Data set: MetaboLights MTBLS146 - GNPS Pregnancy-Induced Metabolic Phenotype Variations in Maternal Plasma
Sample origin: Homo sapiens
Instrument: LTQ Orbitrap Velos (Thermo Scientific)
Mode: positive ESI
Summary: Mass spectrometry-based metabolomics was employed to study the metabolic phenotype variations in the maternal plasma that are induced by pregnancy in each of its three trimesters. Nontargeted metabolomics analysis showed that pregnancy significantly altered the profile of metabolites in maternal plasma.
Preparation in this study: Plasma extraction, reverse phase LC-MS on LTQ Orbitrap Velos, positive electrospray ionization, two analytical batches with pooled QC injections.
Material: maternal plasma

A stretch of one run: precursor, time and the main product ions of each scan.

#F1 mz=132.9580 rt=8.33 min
BEGIN PEAKS
87.0850=18%
88.0620=8%
88.9831=100%
89.9997=5%
97.0857=4%
101.0656=44%
END PEAKS

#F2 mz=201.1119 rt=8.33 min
BEGIN PEAKS
101.1022=4%
111.0813=30%
129.0640=99%
147.0557=8%
155.0209=13%
169.0174=7%
171.0198=6%
173.0514=4%
183.0948=100%
END PEAKS

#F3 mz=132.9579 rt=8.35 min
BEGIN PEAKS
87.0997=22%
88.1213=7%
89.0172=100%
90.0452=5%
97.0845=4%
101.0529=46%
115.0762=6%
END PEAKS

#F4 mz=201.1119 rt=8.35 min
BEGIN PEAKS
101.1399=4%
111.0913=30%
129.0508=95%
147.0765=6%
155.0298=13%
169.0210=5%
171.0199=6%
183.1036=100%
END PEAKS

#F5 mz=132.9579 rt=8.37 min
BEGIN PEAKS
87.0878=19%
88.0753=7%
88.9958=100%
90.0533=5%
91.0787=5%
101.0296=52%
105.0777=13%
END PEAKS

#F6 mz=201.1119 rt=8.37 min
BEGIN PEAKS
111.1243=24%
129.0786=85%
147.1013=6%
155.0365=11%
169.0455=6%
171.0329=6%
183.1151=100%
END PEAKS

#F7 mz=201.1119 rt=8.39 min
BEGIN PEAKS
101.0629=4%
111.0765=26%
129.0919=88%
147.0312=6%
155.0385=15%
168.9924=5%
171.0123=6%
183.1190=100%
END PEAKS

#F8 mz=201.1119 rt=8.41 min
BEGIN PEAKS
101.1068=6%
111.1017=25%
129.0750=87%
147.0632=7%
155.0614=15%
169.0185=5%
171.0261=7%
183.1193=100%
END PEAKS

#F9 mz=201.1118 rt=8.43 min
BEGIN PEAKS
101.1286=4%
111.1114=28%
129.0604=97%
147.0836=7%
155.0621=14%
169.0365=5%
171.0371=6%
183.0769=100%
END PEAKS

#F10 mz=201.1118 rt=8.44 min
BEGIN PEAKS
111.0755=26%
129.0751=89%
147.0611=8%
155.0480=17%
169.1077=5%
171.0033=7%
183.0771=100%
END PEAKS

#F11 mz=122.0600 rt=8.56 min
BEGIN PEAKS
79.0814=6%
90.0556=21%
91.0786=12%
94.0909=100%
95.0460=95%
113.0784=6%
END PEAKS

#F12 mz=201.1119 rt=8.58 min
BEGIN PEAKS
101.0873=4%
111.1019=25%
129.0804=90%
147.0423=7%
155.0766=13%
169.0443=8%
171.0225=6%
173.0979=5%
183.1160=100%
END PEAKS

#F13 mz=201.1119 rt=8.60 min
BEGIN PEAKS
111.1119=28%
129.0994=91%
147.0387=6%
155.0715=16%
169.0364=8%
170.9787=6%
183.0912=100%
END PEAKS

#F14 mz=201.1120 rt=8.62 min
BEGIN PEAKS
111.0818=26%
129.0848=86%
147.0507=7%
155.0682=14%
169.0106=6%
170.9999=6%
173.0977=4%
183.0752=100%
END PEAKS

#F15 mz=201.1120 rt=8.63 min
BEGIN PEAKS
101.0898=4%
111.0928=28%
129.0867=93%
147.0685=7%
155.0552=11%
169.0401=7%
171.0016=5%
173.0943=5%
183.0843=100%
END PEAKS

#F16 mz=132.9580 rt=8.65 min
BEGIN PEAKS
86.1234=19%
87.0714=18%
88.0405=7%
88.9981=100%
90.0531=5%
101.0279=55%
115.0813=5%
END PEAKS

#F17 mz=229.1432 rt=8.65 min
BEGIN PEAKS
111.1207=7%
116.1371=36%
129.1030=39%
141.1377=5%
147.0936=49%
183.0403=6%
193.2365=12%
197.0211=6%
211.1475=100%
END PEAKS

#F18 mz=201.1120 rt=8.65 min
BEGIN PEAKS
101.1300=4%
111.0907=28%
129.0905=99%
147.1644=7%
155.0615=12%
169.0760=7%
171.0031=6%
183.0849=100%
END PEAKS

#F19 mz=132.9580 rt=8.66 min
BEGIN PEAKS
87.0780=20%
88.0339=7%
88.9719=100%
101.0265=56%
105.1126=16%
115.0618=6%
END PEAKS

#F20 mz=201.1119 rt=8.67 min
BEGIN PEAKS
101.0825=5%
111.0715=27%
129.0771=88%
147.0750=7%
155.0706=10%
169.0230=6%
171.0349=6%
173.0703=4%
183.1053=100%
END PEAKS

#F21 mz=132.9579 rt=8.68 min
BEGIN PEAKS
88.0389=8%
88.9584=100%
90.0767=6%
101.0180=66%
115.0490=7%
END PEAKS

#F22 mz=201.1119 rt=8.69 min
BEGIN PEAKS
111.0904=26%
129.0860=95%
147.0891=6%
155.1010=10%
169.0087=5%
171.0619=4%
183.1112=100%
184.0356=5%
END PEAKS

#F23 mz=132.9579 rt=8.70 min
BEGIN PEAKS
86.1097=20%
87.0609=17%
88.0977=9%
88.9795=100%
90.0281=5%
101.0185=53%
105.0480=16%
115.0457=6%
END PEAKS

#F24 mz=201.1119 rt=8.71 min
BEGIN PEAKS
111.1230=28%
129.0692=92%
147.0568=6%
155.0779=10%
169.0398=7%
171.0908=4%
183.0981=100%
END PEAKS

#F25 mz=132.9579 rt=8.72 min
BEGIN PEAKS
86.0865=18%
87.0883=23%
88.0608=6%
88.9715=100%
90.0200=5%
101.0274=57%
105.0847=15%
115.0693=8%
END PEAKS

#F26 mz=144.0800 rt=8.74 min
BEGIN PEAKS
85.0936=7%
98.0753=56%
99.0845=20%
101.0723=26%
109.0998=5%
112.1009=86%
115.0299=5%
116.1501=30%
117.1004=76%
118.1142=11%
126.1103=44%
127.0619=100%
END PEAKS

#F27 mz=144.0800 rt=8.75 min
BEGIN PEAKS
85.1015=14%
88.0790=6%
99.0836=29%
101.1097=8%
102.0950=9%
112.1155=87%
115.0899=9%
118.0938=9%
127.1561=100%
END PEAKS

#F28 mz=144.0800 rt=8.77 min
BEGIN PEAKS
60.0412=4%
84.0424=34%
98.1337=56%
101.9819=4%
112.1215=60%
115.1321=22%
117.1429=50%
118.0897=5%
126.0947=70%
127.0471=100%
127.9662=9%
END PEAKS

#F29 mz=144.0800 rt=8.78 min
BEGIN PEAKS
84.1858=19%
97.2540=5%
98.1708=31%
99.2971=38%
112.2057=43%
116.2951=26%
117.1879=71%
126.1279=12%
127.1221=100%
128.2856=16%
129.4433=8%
130.1806=20%
END PEAKS

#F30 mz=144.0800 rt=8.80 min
BEGIN PEAKS
102.0310=6%
117.1272=52%
118.0961=7%
126.1496=24%
127.1184=100%
128.0471=6%
END PEAKS

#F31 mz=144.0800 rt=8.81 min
BEGIN PEAKS
101.1070=6%
112.9406=5%
114.0749=10%
127.0951=100%
END PEAKS

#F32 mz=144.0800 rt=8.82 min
BEGIN PEAKS
85.0009=10%
101.1361=4%
117.1390=34%
127.1320=100%
END PEAKS

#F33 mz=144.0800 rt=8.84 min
BEGIN PEAKS
126.0720=5%
127.1452=100%
END PEAKS

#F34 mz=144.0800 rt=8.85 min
BEGIN PEAKS
84.0031=12%
99.0912=28%
112.1280=39%
113.1269=10%
116.1087=5%
117.1474=37%
126.1043=17%
127.0575=100%
END PEAKS

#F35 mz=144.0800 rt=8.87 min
BEGIN PEAKS
84.1034=23%
99.0805=17%
101.0563=6%
102.0830=6%
116.1548=4%
117.1393=33%
127.1125=100%
END PEAKS

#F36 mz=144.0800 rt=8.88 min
BEGIN PEAKS
99.0854=20%
112.0750=36%
116.1297=15%
126.1361=13%
127.0838=100%
END PEAKS

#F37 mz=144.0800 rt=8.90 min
BEGIN PEAKS
83.0671=5%
97.1139=4%
98.0964=16%
99.1012=26%
101.0650=7%
112.0811=33%
116.0515=13%
117.0947=12%
126.0754=13%
127.1151=100%
END PEAKS

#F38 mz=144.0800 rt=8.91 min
BEGIN PEAKS
85.0852=6%
98.1139=20%
100.1345=6%
101.0701=13%
112.1516=48%
121.0587=5%
126.1018=24%
127.1381=100%
END PEAKS

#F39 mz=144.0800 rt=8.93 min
BEGIN PEAKS
85.0268=5%
88.1076=6%
98.1006=18%
99.0730=28%
101.1190=8%
112.0655=27%
126.1164=8%
127.1401=100%
END PEAKS

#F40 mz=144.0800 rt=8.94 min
BEGIN PEAKS
99.0858=23%
101.1009=8%
102.0911=7%
112.1060=49%
116.1085=13%
126.1382=21%
127.0362=100%
END PEAKS

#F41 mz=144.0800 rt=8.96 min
BEGIN PEAKS
98.1117=28%
99.0565=31%
101.0802=8%
112.0883=43%
113.0925=5%
117.1035=6%
127.0549=100%
END PEAKS

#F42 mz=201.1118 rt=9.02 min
BEGIN PEAKS
101.1089=4%
111.0887=28%
129.1251=95%
147.0839=7%
155.0689=7%
169.0640=7%
173.0606=4%
183.1219=100%
END PEAKS

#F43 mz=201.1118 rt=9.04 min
BEGIN PEAKS
111.0793=27%
129.0503=90%
147.0778=6%
155.1265=6%
169.0380=7%
173.1172=4%
183.0715=100%
END PEAKS

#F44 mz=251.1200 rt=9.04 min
BEGIN PEAKS
191.1039=6%
205.0355=12%
207.0635=10%
219.0544=26%
223.0406=100%
233.1580=18%
END PEAKS

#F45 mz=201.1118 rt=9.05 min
BEGIN PEAKS
111.0645=28%
129.0601=90%
147.0202=7%
155.1092=5%
169.0655=9%
173.1039=6%
183.1270=100%
END PEAKS

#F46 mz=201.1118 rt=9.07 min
BEGIN PEAKS
111.0845=26%
129.0577=88%
147.0676=6%
154.9876=6%
169.0675=7%
173.0560=5%
183.0789=100%
186.1163=4%
END PEAKS

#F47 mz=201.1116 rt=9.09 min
BEGIN PEAKS
111.0928=29%
129.1021=94%
147.1011=7%
155.0612=5%
157.0790=4%
169.0986=8%
173.1659=6%
183.0768=100%
END PEAKS

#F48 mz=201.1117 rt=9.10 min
BEGIN PEAKS
101.1081=4%
111.1095=29%
129.0864=91%
147.1071=5%
155.1374=4%
169.1446=8%
170.9655=5%
173.0756=5%
183.1074=100%
END PEAKS

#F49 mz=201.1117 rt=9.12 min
BEGIN PEAKS
111.0960=28%
129.1351=90%
147.0985=5%
155.0941=7%
169.0707=8%
173.1011=7%
183.1373=100%
END PEAKS

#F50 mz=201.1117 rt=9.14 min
BEGIN PEAKS
86.1053=8%
101.1292=4%
111.0623=28%
129.0513=81%
145.1859=6%
147.0733=5%
159.1313=4%
169.0367=8%
183.1064=100%
END PEAKS

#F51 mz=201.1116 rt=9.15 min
BEGIN PEAKS
86.1179=10%
111.0696=23%
128.1601=6%
129.0806=79%
142.1631=4%
145.1595=9%
147.1311=5%
154.9936=4%
169.0341=6%
183.0688=100%
END PEAKS

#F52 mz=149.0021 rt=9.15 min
BEGIN PEAKS
107.1182=10%
117.0746=31%
121.0254=100%
131.1371=6%
END PEAKS

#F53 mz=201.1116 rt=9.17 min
BEGIN PEAKS
86.1019=13%
111.0710=23%
129.0916=81%
132.1114=4%
145.1394=9%
147.0660=6%
169.0061=6%
173.1643=5%
183.1107=100%
END PEAKS

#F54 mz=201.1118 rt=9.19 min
BEGIN PEAKS
86.1093=11%
111.0766=27%
128.1466=7%
129.0662=87%
142.1129=6%
145.1517=10%
147.1450=5%
155.0950=4%
159.1724=5%
169.0399=6%
183.1040=100%
END PEAKS

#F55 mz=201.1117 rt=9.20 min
BEGIN PEAKS
111.0903=24%
129.0537=77%
132.1271=4%
142.1044=4%
145.1455=10%
147.0542=6%
155.1341=5%
159.1358=4%
168.9963=6%
183.1125=100%
END PEAKS

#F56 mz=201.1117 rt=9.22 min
BEGIN PEAKS
111.0948=25%
129.0791=82%
142.1233=4%
145.1863=8%
147.0422=7%
155.0518=5%
159.1440=5%
169.0417=6%
173.1005=4%
183.1057=100%
END PEAKS

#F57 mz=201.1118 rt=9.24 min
BEGIN PEAKS
111.1059=27%
129.0873=86%
142.1562=5%
145.1323=9%
147.0748=7%
155.1188=5%
169.0492=8%
171.0222=5%
173.0662=5%
183.1061=100%
END PEAKS

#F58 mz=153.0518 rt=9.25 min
BEGIN PEAKS
93.1153=11%
111.1403=18%
121.0478=100%
125.1049=48%
135.0928=73%
139.1726=10%
END PEAKS

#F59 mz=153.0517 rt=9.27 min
BEGIN PEAKS
83.0568=4%
107.1143=13%
111.1419=16%
121.1086=100%
125.1103=42%
135.0957=78%
136.1549=6%
139.0961=8%
END PEAKS

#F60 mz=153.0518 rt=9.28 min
BEGIN PEAKS
93.0534=11%
95.1336=6%
97.0835=6%
107.0441=15%
109.1400=6%
111.0673=12%
121.0210=100%
125.0589=37%
135.1025=80%
136.0435=5%
139.0426=12%
END PEAKS

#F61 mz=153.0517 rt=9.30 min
BEGIN PEAKS
95.0954=6%
107.0781=13%
111.1404=15%
121.0961=100%
125.1205=38%
135.0937=78%
136.0584=6%
139.0739=6%
END PEAKS

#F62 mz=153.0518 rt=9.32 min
BEGIN PEAKS
83.0591=5%
107.1059=17%
121.0880=100%
125.0744=40%
135.0663=72%
136.0554=4%
139.1304=10%
END PEAKS

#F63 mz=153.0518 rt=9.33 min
BEGIN PEAKS
97.0977=5%
107.1207=14%
111.1305=15%
121.0785=100%
125.0736=40%
135.1129=74%
136.1061=4%
139.0533=10%
END PEAKS

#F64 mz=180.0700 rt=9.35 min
BEGIN PEAKS
105.0655=100%
152.0480=10%
162.0172=31%
END PEAKS

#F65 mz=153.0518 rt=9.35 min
BEGIN PEAKS
93.1164=10%
107.0669=16%
111.0840=17%
121.0668=100%
125.0587=45%
135.0804=75%
139.0639=10%
END PEAKS

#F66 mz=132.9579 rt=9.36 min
BEGIN PEAKS
86.1204=7%
87.0585=11%
88.0334=7%
89.0143=100%
90.0832=5%
101.0306=58%
105.0894=17%
END PEAKS

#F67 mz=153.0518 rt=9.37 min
BEGIN PEAKS
95.0635=5%
109.0986=5%
111.1318=15%
121.0570=100%
125.0410=38%
135.0569=64%
139.1065=8%
END PEAKS

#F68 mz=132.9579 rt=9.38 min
BEGIN PEAKS
87.0388=12%
88.9772=100%
90.0716=5%
101.0289=62%
105.0434=19%
END PEAKS

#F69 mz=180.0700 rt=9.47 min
BEGIN PEAKS
105.0862=100%
134.1136=5%
152.0814=10%
162.0725=31%
END PEAKS

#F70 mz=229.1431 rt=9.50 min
BEGIN PEAKS
129.1003=29%
147.1004=36%
181.1080=9%
193.1302=9%
197.0140=6%
211.1501=100%
END PEAKS

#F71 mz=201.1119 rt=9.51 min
BEGIN PEAKS
111.1321=27%
129.0771=89%
147.0836=7%
155.0958=6%
169.1268=7%
170.9755=5%
173.0993=6%
183.1287=100%
END PEAKS

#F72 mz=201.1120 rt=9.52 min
BEGIN PEAKS
101.0642=4%
111.0900=26%
129.0450=88%
147.0594=6%
154.9922=5%
169.0380=10%
170.9780=4%
173.1660=5%
183.0715=100%
END PEAKS

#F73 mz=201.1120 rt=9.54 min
BEGIN PEAKS
111.1093=24%
129.1287=83%
147.1219=6%
155.1470=5%
169.0428=8%
173.1247=5%
183.1120=100%
END PEAKS

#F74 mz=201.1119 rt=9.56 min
BEGIN PEAKS
101.1394=5%
111.1154=24%
129.1180=89%
147.0702=8%
155.0933=5%
169.0909=7%
173.1202=4%
183.1190=100%
END PEAKS
